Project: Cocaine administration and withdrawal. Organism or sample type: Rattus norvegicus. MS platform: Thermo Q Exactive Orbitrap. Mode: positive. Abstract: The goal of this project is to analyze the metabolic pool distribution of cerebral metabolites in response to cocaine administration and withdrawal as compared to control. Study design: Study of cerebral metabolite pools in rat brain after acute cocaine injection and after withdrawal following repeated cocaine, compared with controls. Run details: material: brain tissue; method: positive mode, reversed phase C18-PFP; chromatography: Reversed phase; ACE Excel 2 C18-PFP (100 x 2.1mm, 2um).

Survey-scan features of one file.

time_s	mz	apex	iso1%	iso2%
308	236.1	4.5e4	-	-
308	259.2	4.2e4	-	-
308	344.0	4.1e4	-	-
308	327.2	4.0e4	-	-
308	272.1	3.3e4	-	-
308	237.2	3.1e4	-	-
308	647.3	3.0e4	-	-
308	211.1	2.7e4	-	-
308	383.0	6.6e4	-	-
308	377.4	5.5e4	-	-
308	598.1	3.6e4	-	-
308	322.4	3.6e4	-	-
308	455.3	3.5e4	-	-
308	595.3	3.4e4	-	-
308	669.3	3.3e4	-	-
308	345.2	3.3e4	-	-
308	590.0	3.0e4	-	-
308	535.7	3.0e4	-	-
308	242.2	2.9e4	-	-
308	648.2	2.9e4	-	-
308	490.5	2.7e4	-	-
308	240.2	2.7e4	-	-
308	305.3	2.6e4	-	-
309	376.2	3.1e4	-	-
309	382.2	3.0e4	-	-
309	574.2	3.7e4	-	-
309	321.2	2.8e4	-	-
309	575.4	2.7e4	-	-
309	320.1	7.5e4	-	-
309	297.2	6.9e4	-	-
309	95.0	3.3e4	-	-
309	649.9	3.3e4	-	-
309	466.2	2.9e4	-	-
310	235.2	7.0e4	-	-
310	650.4	5.1e4	-	-
310	626.2	2.7e4	43	-
310	642.1	7.3e4	50	-
310	679.6	3.8e4	39	-
310	249.2	3.7e4	-	-
310	617.4	3.1e4	-	-
310	431.4	3.0e4	-	-
311	426.2	1.1e5	34	-
311	342.0	8.4e4	-	-
311	456.5	4.8e4	-	-
311	298.1	4.2e4	-	-
311	623.4	2.9e4	47	-
312	200.9	1.1e5	-	-
312	281.2	4.8e4	-	-
312	534.3	3.3e4	-	-
312	193.1	3.1e4	-	-
312	590.0	3.8e4	-	-
312	365.3	3.3e4	-	-
312	213.1	3.1e4	-	-
312	284.0	1.1e5	-	-
312	314.2	8.0e4	-	-
312	315.3	3.9e4	-	-
312	319.3	3.6e4	-	-
312	285.2	3.6e4	-	-
312	221.2	3.2e4	-	-
313	104.3	7.1e4	-	-
314	289.1	1.1e5	-	-
314	463.2	7.6e4	-	-
314	420.0	6.7e4	-	-
314	280.1	5.5e4	-	-
314	445.4	4.5e4	-	-
314	465.3	4.2e4	-	-
314	646.8	3.5e4	-	-
314	429.3	3.4e4	-	-
314	491.9	3.1e4	-	-
314	477.4	3.1e4	51	-
314	641.7	3.1e4	-	-
314	367.3	2.8e4	-	-
314	388.2	2.6e4	-	-
314	301.3	1.1e5	-	-
314	329.2	1.0e5	-	-
314	392.3	4.1e4	-	-
315	422.2	3.2e4	-	-
315	446.2	3.2e4	-	-
315	612.6	3.1e4	-	-
315	272.0	1.1e5	-	-
315	333.4	6.2e4	-	-
315	299.3	6.1e4	-	-
315	254.9	4.7e4	-	-
315	336.2	4.0e4	-	-
315	295.9	3.7e4	-	-
315	654.8	5.0e4	-	-
315	646.2	3.3e4	-	-
315	795.7	3.0e4	-	-
315	613.5	2.9e4	-	-
315	416.5	2.7e4	-	-
316	538.2	5.1e4	-	-
316	338.0	3.0e4	-	-
316	417.2	2.8e4	-	-
316	399.3	3.4e4	-	-
317	345.2	4.3e4	-	-
317	269.1	4.0e4	-	-
317	619.6	3.1e4	-	-
317	192.3	3.0e4	-	-
317	274.2	4.1e4	-	-
317	358.2	2.8e4	-	-
317	691.5	2.7e4	-	-
318	101.2	1.1e5	-	-
318	667.0	2.6e4	-	-
318	167.1	9.0e4	-	-
318	105.1	8.4e4	-	-
318	160.3	5.9e4	-	-
318	273.2	5.5e4	-	-
318	371.2	5.4e4	-	-
318	401.5	4.7e4	-	-
318	608.3	4.6e4	-	-
318	95.3	4.4e4	-	-
318	264.1	3.8e4	-	-
318	152.2	3.6e4	-	-
318	396.3	3.5e4	-	-
318	496.6	2.9e4	-	-
318	230.2	2.8e4	-	-
318	484.3	2.7e4	-	-
318	285.1	2.7e4	-	-
319	668.0	7.2e4	-	-
319	257.0	5.3e4	-	-
319	207.2	3.8e4	-	-
319	642.4	3.8e4	-	-
319	389.9	3.0e4	-	-
319	536.8	3.0e4	-	-
319	849.5	2.9e4	-	-
319	308.2	2.9e4	-	-
319	428.2	2.9e4	-	-
319	372.2	2.9e4	-	-
319	550.7	1.0e5	54	-
319	822.4	6.1e4	-	-
319	357.3	4.5e4	-	-
319	309.2	3.8e4	-	-
319	252.2	3.7e4	-	-
319	611.5	3.5e4	-	-
319	243.2	3.3e4	-	-
319	303.2	3.2e4	-	-
319	684.3	3.2e4	53	-
319	621.6	3.0e4	-	-
319	653.3	2.9e4	-	-
319	260.1	2.8e4	-	-
319	85.3	2.6e4	-	-
319	483.1	2.6e4	-	-
319	534.6	2.6e4	-	-
320	295.3	5.8e4	-	-
320	293.2	4.7e4	-	-
320	287.2	3.2e4	-	-
320	662.3	3.2e4	-	-
320	298.6	2.7e4	-	-
320	304.1	9.7e4	33	-
320	312.1	3.8e4	-	-
320	489.4	2.6e4	-	-
320	444.2	5.6e4	-	-
320	405.4	4.4e4	41	-
320	356.2	3.2e4	-	-
320	576.4	2.8e4	-	-
320	488.3	2.7e4	-	-
321	532.3	3.7e4	-	-
321	548.9	2.7e4	-	-
321	96.0	1.0e5	-	-
321	244.2	9.9e4	-	-
321	542.4	9.6e4	-	-
321	245.3	9.3e4	-	-
321	564.3	7.3e4	-	-
321	500.2	7.0e4	-	-
321	237.3	6.8e4	-	-
321	522.0	5.9e4	-	-
321	537.3	4.7e4	-	-
321	464.3	4.5e4	-	-
321	439.5	4.4e4	-	-
321	253.2	3.7e4	-	-
321	246.2	3.5e4	-	-
321	495.2	3.3e4	-	-
321	882.5	3.1e4	-	-
321	550.1	3.0e4	-	-
321	686.1	2.8e4	-	-
321	515.0	2.6e4	-	-
321	582.3	2.6e4	-	-
322	533.6	1.1e5	-	-
322	255.3	9.6e4	-	-
322	535.4	9.1e4	-	-
322	471.2	5.4e4	-	-
322	228.4	5.3e4	-	-
322	501.3	5.1e4	-	-
322	661.4	4.5e4	-	-
322	470.1	4.5e4	-	-
322	548.3	3.9e4	-	-
322	517.4	3.3e4	-	-
322	532.5	2.8e4	-	-
322	254.1	1.1e5	-	-
322	497.3	7.4e4	-	-
322	491.4	3.5e4	-	-
322	519.4	3.1e4	-	-
322	549.3	3.1e4	-	-
323	518.5	3.8e4	-	-
323	476.3	3.4e4	-	-
323	541.4	2.7e4	-	-
323	368.2	5.7e4	-	-
323	313.9	2.9e4	-	-
323	790.2	2.6e4	-	-
324	494.3	1.1e5	33	-
324	373.4	3.8e4	-	-
324	302.2	3.6e4	-	-
324	234.1	3.3e4	-	-
324	626.2	3.0e4	-	-
324	295.2	3.0e4	-	-
324	514.4	2.8e4	-	-
324	664.4	2.8e4	-	-
324	167.1	8.8e4	-	-
324	516.1	4.2e4	-	-
324	474.3	3.7e4	49	-
324	379.3	3.6e4	-	-
324	607.6	3.4e4	-	-
324	166.2	3.1e4	-	-
324	164.3	3.0e4	-	-
324	480.3	2.6e4	-	-
325	318.2	8.6e4	-	-
325	640.4	5.3e4	-	-
325	160.4	4.9e4	-	-
325	300.3	4.1e4	-	-
325	319.2	3.9e4	-	-
325	663.5	3.8e4	-	-
325	719.6	3.6e4	-	-
325	723.4	3.3e4	46	-
325	635.3	3.1e4	-	-
325	681.2	3.1e4	68	-
325	323.3	3.0e4	-	-
325	239.2	2.8e4	-	-
325	426.0	2.6e4	-	-
325	766.4	2.6e4	-	-
325	544.4	6.5e4	-	-
325	823.5	5.8e4	-	-
325	683.5	4.7e4	63	-
325	722.4	4.2e4	-	-
325	639.6	4.1e4	-	-
325	596.5	3.9e4	-	-
325	268.7	3.6e4	-	-
325	586.3	3.4e4	-	-
325	630.4	3.2e4	53	-
325	327.4	3.0e4	-	-
326	546.4	8.3e4	47	-
326	634.4	6.1e4	65	-
326	666.3	5.6e4	-	-
326	679.5	5.3e4	-	-
326	551.5	5.0e4	51	-
326	678.5	4.0e4	-	-
326	415.4	4.0e4	-	-
326	498.4	4.0e4	-	-
326	515.7	3.0e4	-	-
326	410.4	2.8e4	-	-
326	502.4	9.8e4	48	-
326	590.4	7.1e4	61	-
326	458.3	6.2e4	-	-
326	595.4	4.4e4	-	-
326	454.3	3.9e4	-	-
326	322.2	3.1e4	-	-
326	278.2	3.1e4	-	-
326	414.2	5.0e4	-	-
326	463.4	4.9e4	-	-
326	419.4	4.0e4	-	-
326	459.4	3.8e4	-	-
326	557.5	2.6e4	-	-
327	399.4	8.8e4	-	-
327	500.5	7.3e4	51	-
327	282.5	5.6e4	-	-
327	288.2	4.2e4	-	-
327	265.3	4.2e4	-	-
327	400.5	4.2e4	-	-
327	622.2	3.8e4	48	-
327	477.7	3.4e4	-	-
327	543.4	3.4e4	-	-
327	272.3	1.1e5	-	-
327	607.3	9.8e4	-	-
327	569.1	6.2e4	-	-
327	533.3	4.7e4	-	-
327	570.3	4.4e4	-	-
327	511.5	4.2e4	-	-
327	536.3	4.2e4	-	-
327	578.2	3.5e4	-	-
327	573.5	3.1e4	-	-
327	585.7	3.0e4	-	-
327	545.4	3.0e4	-	-
327	338.4	2.8e4	-	-
327	513.7	2.7e4	-	-
328	605.5	1.1e5	60	-
328	290.1	7.1e4	-	-
328	282.2	6.9e4	-	-
328	283.1	6.1e4	-	-
328	273.1	5.7e4	-	-
328	469.5	4.9e4	-	-
328	621.2	3.6e4	-	-
328	291.1	2.7e4	-	-
328	604.4	3.7e4	-	-
328	620.4	3.7e4	-	-
328	579.7	3.2e4	-	-
328	375.3	1.0e5	-	-
328	376.3	4.5e4	-	-
328	563.5	3.6e4	-	-
328	353.4	3.5e4	-	-
329	642.0	6.3e4	-	-
329	438.3	2.7e4	-	-
329	429.5	2.8e4	-	-
330	666.1	8.4e4	-	-
330	351.3	7.7e4	32	-
330	718.3	3.9e4	-	-
330	306.3	2.7e4	-	-
331	496.4	1.0e5	25	-
331	667.4	6.2e4	-	-
331	420.2	4.5e4	45	-
331	329.4	4.4e4	-	-
331	333.2	4.4e4	-	-
331	497.4	3.7e4	-	-
331	614.3	3.7e4	-	-
331	512.5	3.4e4	-	-
331	478.8	3.0e4	-	-
331	425.4	3.0e4	-	-
331	385.4	2.9e4	-	-
331	732.5	2.7e4	-	-
331	356.3	2.7e4	-	-
331	621.6	2.6e4	-	-
331	332.1	9.7e4	-	-
331	330.1	4.9e4	-	-
331	292.1	3.1e4	-	-
331	454.2	3.0e4	-	-
331	413.4	3.0e4	-	-
331	664.4	2.7e4	-	-
331	680.7	3.5e4	-	-
331	314.4	3.2e4	-	-
331	591.1	2.6e4	-	-
332	379.3	6.9e4	-	-
332	641.4	5.8e4	-	-
332	318.4	4.5e4	-	-
332	679.6	3.4e4	-	-
332	635.6	3.4e4	-	-
333	677.7	9.3e4	28	-
333	316.3	7.8e4	-	-
333	544.4	5.4e4	-	-
333	303.3	5.0e4	-	-
333	309.2	4.6e4	-	-
333	638.4	4.2e4	60	-
333	583.7	2.9e4	-	-
333	693.2	2.9e4	-	-
333	733.7	2.8e4	-	-
333	692.2	2.6e4	-	-
333	657.3	2.6e4	-	-
333	317.4	1.1e5	-	-
333	325.4	1.0e5	-	-
333	308.5	1.0e5	-	-
333	502.4	9.8e4	39	-
333	326.3	4.8e4	-	-
333	359.3	4.4e4	-	-
333	615.4	3.7e4	-	-
333	516.4	2.9e4	-	-
333	288.9	2.8e4	-	-
333	443.4	2.8e4	-	-
333	422.1	4.9e4	-	-
333	355.3	4.3e4	-	-
334	301.2	7.4e4	-	-
334	296.2	6.4e4	-	-
334	335.3	5.3e4	35	-
334	297.2	2.9e4	-	-
335	427.4	5.0e4	42	-
335	282.5	4.7e4	-	-
335	360.3	3.9e4	-	-
335	449.5	3.6e4	-	-
336	192.3	3.6e4	-	-
336	256.4	5.4e4	-	-
336	456.3	4.8e4	-	-
336	461.5	3.4e4	-	-
337	398.2	4.3e4	-	-
337	160.3	4.2e4	-	-
337	911.5	2.9e4	-	-
337	585.4	2.7e4	-	-
337	342.9	1.2e5	-	-
337	344.1	7.7e4	-	-
337	340.8	6.3e4	-	-
337	346.1	5.7e4	-	-
337	744.4	3.3e4	-	-
337	565.2	6.0e4	-	-
337	821.8	5.7e4	-	-
337	352.3	5.4e4	-	-
337	566.3	5.1e4	-	-
337	563.3	4.4e4	56	-
337	351.3	4.1e4	-	-
337	887.5	3.4e4	-	-
337	547.4	3.4e4	-	-
337	641.2	3.1e4	-	-
337	553.3	2.8e4	-	-
338	538.3	6.4e4	-	-
338	336.5	5.5e4	-	-
338	708.3	5.4e4	63	-
338	567.3	4.4e4	48	-
338	371.6	3.8e4	-	-
338	333.5	3.6e4	-	-
338	713.3	3.2e4	-	-
338	577.4	3.1e4	-	-
338	255.1	3.0e4	-	-
338	340.3	2.9e4	-	-
338	341.3	2.8e4	-	-
338	460.3	2.7e4	-	-
338	656.2	2.7e4	-	-
